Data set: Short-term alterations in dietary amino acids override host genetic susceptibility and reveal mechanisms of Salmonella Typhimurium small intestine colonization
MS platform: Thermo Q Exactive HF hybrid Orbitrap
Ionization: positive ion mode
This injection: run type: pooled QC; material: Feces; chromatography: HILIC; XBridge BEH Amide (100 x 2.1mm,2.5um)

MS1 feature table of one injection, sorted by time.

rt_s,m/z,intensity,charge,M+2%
578,146.1288,5.6e5,-,-
578,383.2035,5.5e5,1,-
578,458.1991,5.3e5,1,-
578,416.2503,4.9e5,1,-
579,408.2342,5.2e5,1,-
579,289.1870,2.9e6,1,-
579,365.1818,4.9e5,-,-
579,435.2279,2.3e6,-,-
579,386.2145,9.6e5,1,-
579,438.2346,5.4e5,1,-
579,381.1879,5.4e5,1,-
579,400.2302,4.6e5,1,-
580,586.2891,3.4e6,2,-
580,685.3749,6.1e5,2,-
580,415.2423,5.0e5,-,-
580,303.1774,9.8e5,1,-
580,431.2362,5.3e5,1,-
580,333.2131,3.6e6,1,-
581,700.3257,7.1e5,1,10
581,462.2556,5.4e5,-,-
581,319.1248,8.5e5,1,-
581,417.2455,5.3e5,1,-
582,475.2510,4.6e5,1,-
582,257.1244,1.8e6,-,-
582,360.2239,8.6e5,1,-
583,437.1336,6.1e5,1,-
583,347.2037,4.2e5,1,-
583,347.1924,4.3e5,1,-
583,574.3322,4.5e5,2,-
583,835.8915,9.7e5,2,-
584,219.1340,1.3e6,1,-
584,378.2478,7.6e5,2,-
584,711.7364,6.1e5,1,-
584,359.1925,5.0e5,-,-
584,331.1974,1.6e6,1,-
584,415.2242,5.6e5,-,-
584,342.1394,2.2e6,1,-
584,375.1985,1.0e6,1,-
584,275.1713,1.4e6,1,83
584,346.2084,1.4e6,1,-
584,377.1301,5.1e5,1,-
585,711.4022,4.8e5,-,-
585,328.1614,4.5e5,-,-
585,571.3148,4.3e5,2,-
586,222.6558,1.6e6,2,-
586,517.2729,5.1e5,1,23
586,74.0964,3.4e6,-,-
587,314.1709,5.8e5,1,-
587,248.0877,2.2e6,-,-
588,397.2558,8.4e5,1,-
588,257.1790,5.4e5,-,-
588,344.1815,6.2e5,1,-
589,522.8137,1.6e6,2,-
589,416.2252,1.2e6,-,-
589,399.1445,1.4e6,-,-
589,448.2401,5.3e5,1,-
589,271.1036,5.1e5,1,-
589,447.2561,4.6e5,-,-
589,358.2083,3.5e6,1,4
590,74.0964,3.4e6,-,-
590,286.1397,2.2e6,1,-
590,474.2670,8.0e5,-,-
591,359.2037,8.6e5,-,-
591,319.1975,1.8e6,1,-
592,456.7428,8.8e5,2,-
592,285.1193,1.1e6,1,-
592,422.2760,7.1e5,1,-
592,347.1924,1.4e6,1,-
593,479.7876,6.3e5,-,-
593,755.3100,5.5e5,1,-
593,487.3601,5.7e5,1,-
593,574.3194,4.3e5,1,-
594,333.1879,9.1e5,1,-
594,337.1596,4.7e5,-,-
595,684.2554,1.7e6,1,-
595,472.1660,6.1e5,-,-
595,303.1774,1.7e6,-,-
595,320.2178,5.5e5,1,-
596,270.1195,2.8e6,-,-
596,314.1456,9.8e5,-,-
596,386.1667,6.8e5,1,-
596,300.1190,4.6e5,-,-
597,319.1611,3.2e6,1,-
597,663.3799,1.3e6,2,-
597,517.2747,1.2e6,2,-
597,433.7401,5.9e5,2,-
597,434.2606,5.1e5,-,-
598,258.1742,6.3e5,2,-
598,570.3244,4.8e5,-,-
598,332.1927,3.0e6,1,-
599,376.1458,6.1e5,1,-
599,405.2090,5.1e5,-,-
599,535.2929,8.4e5,2,-
599,365.1052,5.8e5,-,-
599,361.1826,9.0e5,-,-
599,156.0768,1.2e6,-,-
600,343.1232,1.2e6,1,-
600,337.1832,7.5e5,1,-
600,910.9422,6.5e5,-,-
600,339.1758,1.7e6,-,-
600,285.1192,1.3e6,1,-
600,156.0768,1.3e6,-,-
600,291.1491,4.7e5,-,-
600,74.0964,3.2e6,-,-
600,243.1087,1.9e6,1,-
600,910.4408,5.8e5,1,-
600,376.2189,4.4e5,-,-
601,337.1833,9.6e5,1,-
601,333.1767,8.8e5,1,-
601,346.2083,7.7e5,-,-
601,607.2966,4.8e5,3,-
601,265.1757,3.0e6,-,-
602,519.1918,1.8e6,1,-
602,563.7960,4.8e5,-,-
602,74.0964,3.3e6,-,-
602,335.1559,4.9e5,-,-
602,205.1183,1.4e6,1,-
603,338.1689,1.8e6,-,-
603,271.1035,1.6e6,1,-
603,84.2916,8.5e5,-,-
603,405.1977,4.6e5,1,-
603,536.2183,2.1e6,-,-
603,305.1818,1.8e6,-,-
604,267.1562,4.2e5,-,-
604,591.3445,4.4e5,2,-
604,537.2219,4.4e5,-,-
604,303.1773,1.3e6,1,-
604,488.2573,8.1e5,1,-
604,349.2078,5.2e5,-,-
605,290.1649,4.8e5,-,-
605,337.1593,8.9e5,1,-
605,276.1745,7.1e5,-,-
605,244.1712,5.5e5,2,-
605,431.2359,4.4e5,-,-
605,194.6496,7.9e5,2,-
605,74.0964,3.2e6,-,-
605,263.1430,5.1e5,-,-
605,390.2092,4.8e5,-,-
605,389.2948,4.7e5,-,-
605,130.0975,4.3e5,-,-
606,337.1836,6.3e5,-,-
606,360.1987,1.7e6,-,-
606,377.2028,7.6e5,-,-
606,351.1639,4.3e5,2,-
607,388.2915,2.3e6,-,-
607,337.1617,7.6e5,-,-
607,359.2285,4.7e5,1,-
608,337.1846,6.3e5,-,-
608,362.2032,6.3e5,1,-
609,74.0964,3.3e6,-,-
609,684.2553,2.6e6,1,8
609,337.1607,4.9e5,-,-
610,401.0607,2.2e6,1,3
610,543.2702,7.7e5,2,-
610,360.1763,5.7e5,1,-
610,689.2108,4.3e5,1,-
610,309.1546,5.0e5,-,-
610,310.1631,4.2e5,-,-
611,376.2189,4.7e5,1,-
611,74.0964,3.3e6,-,-
611,347.1672,7.1e5,1,-
611,838.4047,5.3e5,2,-
612,319.1722,7.5e5,1,-
612,310.1631,4.5e5,-,-
612,539.3299,1.4e6,1,-
613,404.2138,6.2e5,-,-
613,389.2141,1.3e6,1,-
613,84.0812,4.9e5,-,-
614,310.1631,5.4e5,-,-
614,320.1814,4.5e5,1,-
614,438.7245,4.5e5,2,-
614,494.7332,5.2e5,1,-
614,291.1549,2.0e6,1,-
615,595.3245,9.5e5,2,-
615,289.1617,9.5e5,1,-
615,77.2898,5.5e5,-,-
615,534.2882,4.4e5,1,-
615,273.1444,7.9e5,-,-
615,310.1631,5.9e5,-,-
615,393.7213,4.7e5,2,-
615,617.3245,4.6e5,1,-
615,497.7689,4.5e5,2,-
616,332.1927,1.8e6,-,-
616,118.0861,8.9e5,-,-
616,604.3048,5.1e5,-,-
616,383.2399,6.8e5,-,-
616,156.0769,6.3e5,-,-
618,279.6771,1.1e6,2,-
618,331.1474,7.7e5,-,-
618,411.2461,7.2e5,1,-
618,241.0311,4.4e5,-,-
618,74.0964,3.3e6,-,-
618,447.2198,5.4e5,1,-
619,376.2189,7.2e5,1,-
619,572.2422,1.2e6,1,6
619,390.1981,7.4e5,1,-
619,309.1565,4.9e5,-,-
619,319.1611,1.8e6,-,-
620,363.1872,1.2e6,1,-
620,291.1662,1.5e6,-,-
620,335.1923,9.6e5,1,-
620,308.1815,5.3e5,-,-
621,389.2140,7.5e5,-,-
621,475.2258,6.0e5,1,7
621,310.1631,4.5e5,-,-
621,74.0964,3.1e6,-,-
621,846.3080,6.1e5,1,12
621,298.1873,6.1e5,1,-
621,309.1571,5.0e5,-,-
621,110.0086,2.6e6,1,-
622,128.0192,3.0e6,-,-
622,153.0328,3.3e6,-,-
622,82.5376,9.9e5,-,-
622,318.1770,6.1e5,-,-
623,123.0403,1.6e6,-,-
623,351.2061,4.4e5,-,-
624,73.5318,8.9e5,-,-
624,130.0169,1.0e6,-,-
624,123.0402,2.4e6,-,-
624,94.0453,1.3e6,-,-
624,243.0002,8.1e5,-,-
624,116.0011,4.9e5,-,-
625,114.0035,3.5e6,-,-
625,243.9971,8.9e5,-,-
625,182.9624,7.3e5,-,-
625,73.5318,1.2e6,-,-
625,130.0168,1.1e6,1,-
625,689.1973,5.2e5,1,-
625,423.9544,4.9e5,-,-
625,378.9956,4.6e5,-,-
626,684.2552,1.5e6,1,7
626,202.9971,6.1e5,-,-
626,115.0043,4.3e5,-,-
627,94.0453,1.5e6,-,-
627,192.0618,7.4e5,1,-
628,204.9948,4.6e5,-,-
629,157.0277,7.8e5,-,-
629,94.0453,1.8e6,-,-
629,337.9691,1.6e6,-,-
629,73.5317,1.3e6,-,-
629,123.0402,2.7e6,1,-
629,82.0143,1.3e6,-,-
629,156.0309,7.0e5,-,-
629,206.9921,4.6e5,-,-
630,338.9697,6.4e5,-,-
630,146.0298,5.9e5,-,-
630,170.0466,5.3e5,-,-
630,111.0094,3.6e6,-,-
630,241.9995,3.3e6,-,-
630,82.5376,3.0e6,-,-
630,73.5317,1.3e6,-,-
630,161.9705,4.5e5,-,-
630,154.0361,4.4e5,-,-
630,123.0402,2.8e6,-,-
630,316.9773,1.7e6,1,29
630,221.0077,7.1e5,-,-
630,339.9666,6.9e5,-,-
630,244.0236,6.9e5,1,13
630,355.9797,6.5e5,-,-
630,445.1151,6.2e5,1,29
630,109.0246,6.2e5,-,-
630,283.0260,5.8e5,1,-
630,83.5363,4.9e5,-,-
630,347.1671,5.4e5,1,-
631,111.0118,8.7e5,-,-
631,203.9979,6.1e5,-,-
631,132.0142,5.4e5,-,-
631,319.1610,4.4e5,1,-
631,111.0119,8.6e5,-,-
632,331.1348,2.8e6,-,-
633,522.2027,9.9e5,1,-
633,252.1629,6.5e5,-,-
633,162.0761,4.9e5,-,-
633,152.0383,3.2e6,-,-
633,616.3177,5.7e5,-,-
635,310.1631,5.1e5,-,-
636,310.1632,7.6e5,-,-
636,348.1876,5.7e5,1,-
636,74.0964,3.0e6,-,-
637,309.1544,5.9e5,-,-
637,309.1736,5.2e5,1,-
637,309.1757,8.5e5,1,-
638,990.0011,5.1e5,1,-
638,309.1547,8.5e5,-,-
639,291.1549,2.1e6,1,-
639,990.5028,5.0e5,-,-
639,218.1863,8.9e5,1,-
639,349.1715,4.3e5,1,13
639,273.1443,1.6e6,1,-
639,310.1632,1.0e6,-,-
639,77.2898,9.0e5,-,-
639,846.3079,5.8e5,1,12
639,365.2092,5.0e5,2,-
640,331.1473,1.2e6,1,-
640,479.2898,1.9e6,2,-
640,617.3235,5.1e5,1,-
640,74.0964,3.2e6,-,-
640,293.1355,1.6e6,1,-
641,353.2181,1.2e6,1,-
641,74.0964,3.0e6,-,-
642,584.8013,1.1e6,2,-
642,156.5927,9.0e5,2,-
642,422.2243,4.4e5,1,-
642,118.0861,8.4e5,-,-
643,516.3254,6.1e5,-,-
644,214.6401,4.8e5,2,-
644,383.2287,1.7e6,1,6
644,410.2131,8.0e5,1,-
645,434.2133,1.8e6,1,-
645,313.1810,9.5e5,-,-
646,325.1604,6.1e5,-,-
646,156.5927,1.8e6,-,-
647,76.0267,1.4e6,-,-
647,381.2243,1.9e6,-,-
647,329.2182,1.8e6,-,-
647,357.2243,1.6e6,1,-
647,462.2381,4.6e5,1,-
648,338.1748,1.1e6,1,-
648,258.6663,8.0e5,-,-
648,97.0286,8.7e5,-,-
648,303.2026,4.5e5,1,-
649,175.1190,9.0e5,-,-
649,517.3094,4.5e5,-,-
649,259.1583,2.2e6,2,-
649,465.2744,1.7e6,2,-
649,400.2665,7.8e5,-,-
649,385.1464,4.9e5,1,-
649,280.1390,6.3e5,1,-
649,689.2109,2.3e6,-,-
649,127.0389,6.3e5,-,-
649,342.1393,4.8e5,1,-
650,487.1657,3.7e6,1,-
650,76.0275,9.8e5,-,-
650,319.1327,9.0e5,-,-
650,145.0496,7.2e5,-,-
650,328.1389,7.0e5,1,-
650,504.1922,5.9e5,-,-
650,1008.3606,4.9e5,1,-
650,343.1233,4.6e5,-,-
650,156.0768,6.6e5,1,-
650,481.2140,4.8e5,1,-
650,325.1128,2.6e6,1,-
650,85.0288,1.6e6,1,-
650,76.1382,1.2e6,-,-
650,163.0601,1.0e6,-,-
650,171.0614,8.0e5,-,-
650,278.1234,7.6e5,-,-
650,649.2181,5.4e5,1,-
650,741.3033,5.3e5,2,-
650,268.1026,4.2e5,-,-
650,522.2029,3.1e6,1,4
650,74.0964,2.9e6,-,-
650,667.2290,2.5e6,1,8
650,97.0286,1.6e6,1,-
650,282.1183,6.9e5,-,-
650,690.2143,6.6e5,-,-
650,200.6370,6.3e5,-,-
651,479.2717,6.3e5,-,-
652,142.5896,6.2e5,-,-
652,162.0761,5.1e5,-,-
653,596.2773,2.2e6,1,-
653,480.1823,1.1e6,-,-
653,500.2281,7.5e5,1,-
654,423.2084,1.2e6,-,-
654,366.1870,9.9e5,-,-
654,275.2077,6.5e5,1,-
654,493.2930,5.5e5,2,-
654,499.2245,3.7e6,-,-
654,391.7294,1.4e6,1,-
654,486.2852,1.1e6,2,-
654,112.1119,5.2e5,1,-
655,414.7141,3.2e6,2,-
655,74.0964,3.1e6,-,-
655,129.1386,1.5e6,1,-
655,147.1686,1.0e6,-,-
655,372.2604,2.2e6,-,-
656,392.2312,5.1e5,1,-
656,355.2087,1.5e6,1,-
656,204.1708,6.3e5,-,-
656,443.2976,5.6e5,1,-
657,437.2242,1.7e6,1,3
657,429.2820,6.2e5,-,-
657,776.8217,1.2e6,2,-
659,166.1138,9.6e5,-,-
659,245.1609,6.1e5,-,-
659,237.1578,4.3e5,2,-
659,489.3143,4.5e5,1,-
660,473.3082,7.1e5,1,-
661,166.1138,1.3e6,2,-
661,118.0862,8.8e5,-,-
661,331.2200,6.3e5,1,-
661,162.0762,4.4e5,-,-
663,450.2082,1.1e6,1,3
663,567.7799,9.4e5,2,-
663,162.0761,4.4e5,-,-
664,385.2193,9.2e5,1,-
665,346.2448,9.7e5,1,-
665,413.2134,8.0e5,-,-
666,74.0964,2.9e6,-,-
666,125.9863,8.0e5,-,-
